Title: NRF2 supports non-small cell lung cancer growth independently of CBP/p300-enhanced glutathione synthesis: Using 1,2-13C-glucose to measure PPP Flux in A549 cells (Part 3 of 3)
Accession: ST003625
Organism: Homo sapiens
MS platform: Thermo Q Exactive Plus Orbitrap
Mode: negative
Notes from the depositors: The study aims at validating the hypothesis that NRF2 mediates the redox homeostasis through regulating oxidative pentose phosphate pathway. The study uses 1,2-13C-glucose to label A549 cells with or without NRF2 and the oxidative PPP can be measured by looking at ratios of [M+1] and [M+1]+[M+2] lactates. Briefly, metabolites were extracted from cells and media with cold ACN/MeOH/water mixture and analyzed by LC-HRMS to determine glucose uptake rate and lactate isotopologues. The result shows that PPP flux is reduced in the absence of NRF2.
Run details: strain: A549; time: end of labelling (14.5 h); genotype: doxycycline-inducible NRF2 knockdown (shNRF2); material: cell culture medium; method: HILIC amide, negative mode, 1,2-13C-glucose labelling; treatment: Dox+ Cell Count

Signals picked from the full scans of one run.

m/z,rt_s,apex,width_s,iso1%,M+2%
157.036,155,1.1e6,4,-,-
135.970,155,7.9e5,12,-,-
117.927,155,7.3e5,8,-,-
248.846,155,3.3e5,5,-,-
220.032,155,1.5e5,3,-,-
242.043,156,3.7e5,22,-,-
354.086,156,1.2e5,52,-,-
357.062,156,2.3e5,3,-,-
173.081,156,1.1e5,6,-,-
131.025,156,8.6e4,3,-,-
140.985,157,3.2e5,10,-,-
179.046,157,7.7e4,6,-,-
215.023,157,4.6e5,4,-,-
181.071,157,1.9e5,3,-,-
121.049,157,8.3e4,3,-,-
249.100,157,3.3e5,5,-,-
160.934,159,2.2e5,31,-,-
125.899,159,1.3e5,6,-,-
300.182,159,2.6e5,3,19,-
133.049,159,1.2e5,3,-,-
117.927,159,7.6e5,1,-,-
136.060,159,5.0e5,3,-,-
187.060,159,1.3e5,3,-,-
248.846,160,3.0e5,9,-,-
297.280,160,1.1e5,5,-,-
369.097,160,1.0e5,23,-,-
136.025,160,7.6e4,17,-,-
215.067,161,5.7e5,9,12,-
286.912,161,3.4e5,75,-,-
328.071,161,1.4e5,14,-,-
125.899,161,1.4e5,4,-,-
171.077,162,1.2e5,10,-,-
151.025,162,8.0e5,3,6,-
298.070,162,2.2e5,5,-,-
214.021,162,1.2e5,3,-,-
325.089,163,5.0e5,6,17,-
103.039,163,3.0e5,3,-,-
249.096,163,1.9e5,2,-,-
60.001,163,1.5e5,3,-,-
300.067,163,9.3e4,6,-,-
327.086,164,1.3e5,54,-,-
116.971,164,1.2e5,9,-,-
125.899,165,1.2e5,5,-,-
172.097,165,1.8e5,3,-,-
130.991,166,8.5e5,3,-,-
249.100,167,2.8e5,7,-,-
99.924,167,1.2e5,27,-,-
140.985,168,7.0e5,3,-,-
225.113,168,4.2e5,4,11,-
188.971,168,3.6e5,3,-,-
116.933,168,2.5e5,23,-,-
105.018,168,1.4e5,3,-,-
251.059,168,8.5e4,5,-,-
112.984,168,5.9e5,83,-,-
100.932,168,5.9e5,3,-,-
103.039,168,3.0e5,3,-,-
302.055,168,2.0e5,47,-,-
144.922,168,1.7e5,3,-,-
288.909,168,1.5e5,38,-,-
298.060,168,1.0e5,9,-,-
135.970,168,7.1e5,29,-,-
134.893,168,6.2e5,17,-,-
142.974,168,1.4e5,45,-,-
91.002,168,1.2e5,3,-,-
165.021,169,2.0e5,4,-,-
187.009,169,1.4e5,4,-,-
253.074,169,1.1e5,4,-,-
95.975,169,1.1e5,4,-,-
125.899,170,1.3e5,2,-,-
134.063,170,3.6e5,1,-,-
248.846,170,2.6e5,12,-,-
95.980,170,8.2e4,2,-,-
85.003,170,1.1e5,38,-,-
99.007,170,8.6e4,4,-,-
133.060,171,7.2e5,1,-,-
129.029,171,1.7e5,12,-,-
192.883,171,1.4e5,13,-,-
217.070,171,8.8e4,3,-,-
128.009,171,8.6e4,13,-,-
132.057,171,8.9e5,2,-,-
91.049,171,6.8e5,2,-,-
130.050,171,2.5e5,3,15,-
125.899,171,1.4e5,2,-,-
309.033,171,1.2e5,2,-,-
220.045,171,8.1e4,2,-,-
88.039,171,1.6e5,3,-,-
90.046,171,8.9e4,3,-,-
99.007,172,8.9e4,4,-,-
125.899,173,1.4e5,2,-,-
126.018,173,8.3e4,10,-,-
169.877,173,3.5e5,28,-,-
154.946,173,2.8e5,22,-,-
116.024,173,1.6e5,77,-,-
130.991,173,7.1e5,3,-,-
144.029,174,1.9e5,12,-,-
125.899,174,1.7e5,2,-,-
249.096,175,1.5e5,3,-,-
213.149,175,1.3e5,3,-,-
146.982,175,8.6e4,5,-,-
174.001,176,1.9e5,6,-,-
